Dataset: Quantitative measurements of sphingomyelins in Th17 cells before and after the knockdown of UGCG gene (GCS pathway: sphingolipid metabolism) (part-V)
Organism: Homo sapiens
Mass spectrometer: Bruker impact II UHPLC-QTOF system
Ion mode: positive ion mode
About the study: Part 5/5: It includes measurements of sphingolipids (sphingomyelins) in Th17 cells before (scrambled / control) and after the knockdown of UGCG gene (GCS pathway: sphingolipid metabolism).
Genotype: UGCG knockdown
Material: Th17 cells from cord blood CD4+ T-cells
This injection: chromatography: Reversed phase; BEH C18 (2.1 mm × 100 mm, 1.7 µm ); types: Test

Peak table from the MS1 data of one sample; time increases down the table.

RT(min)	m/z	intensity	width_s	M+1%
3.67	601.435	4.6e3	4	74
3.67	626.479	1.3e3	5	36
3.67	716.424	1.2e3	6	53
3.68	497.464	3.9e3	4	31
3.68	519.445	2.8e3	4	41
3.68	535.419	1.6e3	3	36
3.68	353.187	1.3e3	4	-
3.68	460.411	8.7e2	11	-
3.68	606.463	8.0e2	5	92
3.69	579.422	4.6e3	5	69
3.69	313.270	3.5e3	5	26
3.69	331.281	2.8e3	4	24
3.69	582.453	1.9e3	4	41
3.69	666.465	1.2e3	12	-
3.69	239.234	9.4e2	4	-
3.70	680.409	1.5e3	6	39
3.70	706.517	1.0e3	6	-
3.70	228.983	8.6e2	105	-
3.71	557.409	4.3e3	5	58
3.71	270.276	2.5e3	6	22
3.71	406.248	2.0e3	4	30
3.71	369.293	1.3e3	5	-
3.71	385.267	7.9e2	5	-
3.71	466.197	7.2e2	8	-
3.72	590.735	7.3e2	8	-
3.73	395.252	3.9e3	5	-
3.73	447.155	3.5e3	4	29
3.73	401.205	2.4e3	7	33
3.73	535.396	3.9e3	4	59
3.73	325.268	3.8e3	6	33
3.73	379.278	2.4e3	5	32
3.73	538.427	1.8e3	4	43
3.73	357.297	1.5e3	6	34
3.73	642.510	9.5e2	5	-
3.73	854.574	8.7e2	6	93
3.73	228.193	6.9e2	4	-
3.74	424.279	4.3e3	4	-
3.74	320.312	1.6e3	4	-
3.74	598.484	1.1e3	9	-
3.74	575.726	9.7e2	7	58
3.74	342.244	9.4e2	6	-
3.75	513.383	2.9e3	5	62
3.75	341.242	2.4e3	6	-
3.75	554.458	1.3e3	9	-
3.75	396.256	1.1e3	5	-
3.75	332.159	8.7e2	37	-
3.76	664.450	4.0e3	5	40
3.76	832.559	1.1e3	5	78
3.76	635.484	1.1e3	5	73
3.76	702.404	7.2e2	8	-
3.77	494.401	2.2e3	4	35
3.77	964.705	8.4e2	5	58
3.77	561.050	7.9e2	7	140
3.78	491.370	2.2e3	5	59
3.78	810.548	1.5e3	7	66
3.78	281.242	1.4e3	6	-
3.78	510.432	1.2e3	8	-
3.78	481.288	1.1e3	6	-
3.78	349.272	1.1e3	5	-
3.78	927.494	1.1e3	4	52
3.78	512.264	8.3e2	5	39
3.79	534.246	2.2e3	4	27
3.79	546.376	7.9e2	4	57
3.79	370.253	2.4e3	7	34
3.79	594.408	1.9e3	4	33
3.79	469.357	1.7e3	5	63
3.79	406.241	1.6e3	4	-
3.79	474.308	9.1e2	4	-
3.79	429.085	7.7e2	5	-
3.80	382.271	1.9e3	5	-
3.80	788.533	1.8e3	6	63
3.80	518.272	9.8e2	5	-
3.80	920.681	9.8e2	4	-
3.80	433.348	8.4e2	5	-
3.80	383.274	8.2e2	5	-
3.80	519.275	7.5e2	4	-
3.80	360.290	7.3e2	4	-
3.81	450.375	2.0e3	5	29
3.81	422.211	1.1e3	4	-
3.82	363.248	2.6e3	5	25
3.82	398.245	2.6e3	5	36
3.82	766.522	2.0e3	9	66
3.82	379.221	2.0e3	5	26
3.82	510.388	1.7e3	4	37
3.82	876.656	1.4e3	5	53
3.82	447.344	1.1e3	5	56
3.82	520.468	8.8e2	13	-
3.82	651.449	8.2e2	4	-
3.83	466.406	1.4e3	8	-
3.83	334.306	8.4e2	8	-
3.83	636.444	7.7e2	5	-
3.84	620.425	1.9e3	7	-
3.84	406.350	1.1e3	5	40
3.84	664.505	9.6e2	3	-
3.84	466.325	2.1e3	4	29
3.84	832.629	1.8e3	4	56
3.84	767.524	1.1e3	6	-
3.84	355.066	9.9e2	5	34
3.84	389.323	9.6e2	4	-
3.85	420.292	2.9e3	4	37
3.85	744.507	1.8e3	6	85
3.85	700.447	1.7e3	7	63
3.85	457.304	9.4e2	4	-
3.85	621.767	8.6e2	5	69
3.86	442.274	4.3e3	5	33
3.86	372.099	1.7e3	4	-
3.86	445.116	1.5e3	3	-
3.86	411.305	1.3e3	9	-
3.86	223.061	1.2e3	4	-
3.86	373.097	9.6e2	5	-
3.86	405.353	9.3e2	7	-
3.86	446.117	8.2e2	4	-
3.86	581.283	6.9e2	3	-
3.86	622.435	6.8e2	3	-
3.87	722.494	4.7e3	6	43
3.87	371.098	4.0e3	4	-
3.87	396.287	2.6e3	6	30
3.87	649.119	2.3e3	4	63
3.87	356.294	2.3e3	4	-
3.87	716.422	1.9e3	6	39
3.87	429.294	1.8e3	4	-
3.87	607.092	1.3e3	4	89
3.87	358.299	1.0e3	4	-
3.87	375.308	9.8e2	3	-
3.87	345.297	8.1e2	3	-
3.87	543.331	7.6e2	5	-
3.87	327.207	7.0e2	17	-
3.88	412.261	4.8e3	4	-
3.88	395.253	4.2e3	5	24
3.88	213.181	4.0e3	4	17
3.88	374.306	2.6e3	4	29
3.88	413.320	2.4e3	5	-
3.88	788.604	2.3e3	5	49
3.88	374.322	2.2e3	5	-
3.88	592.417	1.3e3	4	69
3.89	379.278	2.4e3	4	28
3.89	393.183	1.8e3	11	31
3.89	722.995	1.3e3	7	-
3.89	373.257	1.2e3	10	-
3.89	367.278	1.2e3	4	-
3.89	879.611	7.1e2	4	58
3.89	419.218	7.0e2	5	-
3.89	357.296	3.1e3	5	-
3.89	700.480	1.6e3	7	83
3.89	577.740	1.5e3	3	-
3.89	422.380	1.1e3	9	-
3.89	578.411	9.7e2	6	-
3.89	383.252	9.2e2	7	-
3.89	857.594	9.0e2	4	80
3.89	510.359	8.6e2	4	-
3.89	378.354	8.3e2	11	-
3.90	361.328	3.6e3	8	27
3.90	315.286	1.4e3	5	-
3.90	625.583	1.2e3	5	36
3.90	415.221	1.1e3	8	-
3.90	381.238	1.0e3	3	-
3.90	484.321	9.3e2	6	-
3.90	488.352	8.2e2	9	-
3.90	295.296	7.5e2	4	-
3.90	365.268	7.3e2	6	-
3.91	372.253	4.0e3	11	-
3.91	691.486	3.0e3	5	59
3.91	452.515	2.6e3	4	48
3.91	744.578	2.4e3	5	49
3.91	563.066	1.4e3	5	102
3.91	393.273	9.4e2	3	-
3.91	500.294	9.4e2	5	-
3.91	663.538	8.6e2	5	48
3.91	444.328	8.2e2	4	-
3.92	675.511	2.4e3	5	47
3.92	813.568	1.5e3	5	87
3.92	647.565	1.5e3	5	46
3.92	578.075	1.1e3	5	-
3.92	468.342	9.6e2	4	-
3.93	548.391	1.9e3	4	116
3.93	379.314	1.8e3	5	-
3.93	835.581	9.9e2	5	102
3.93	383.310	7.9e2	7	-
3.93	377.209	7.4e2	11	-
3.93	646.442	7.2e2	9	-
3.94	700.552	3.2e3	5	42
3.94	395.289	2.5e3	4	-
3.94	636.418	9.0e2	6	44
3.94	701.484	7.0e2	6	-
3.95	971.555	3.3e3	5	78
3.95	382.343	3.0e3	5	33
3.95	791.556	2.4e3	5	73
3.95	283.260	1.1e3	15	-
3.95	693.486	8.3e2	7	-
3.95	533.715	2.0e3	4	84
3.95	678.969	1.1e3	6	-
3.95	509.320	7.2e2	7	-
3.96	769.543	3.1e3	5	74
3.96	241.250	2.2e3	5	23
3.96	579.466	1.2e3	4	-
3.96	950.627	1.1e3	4	52
3.96	580.435	8.5e2	4	-
3.97	656.526	4.1e3	5	36
3.97	395.385	2.0e3	6	35
3.97	656.455	1.1e3	7	96
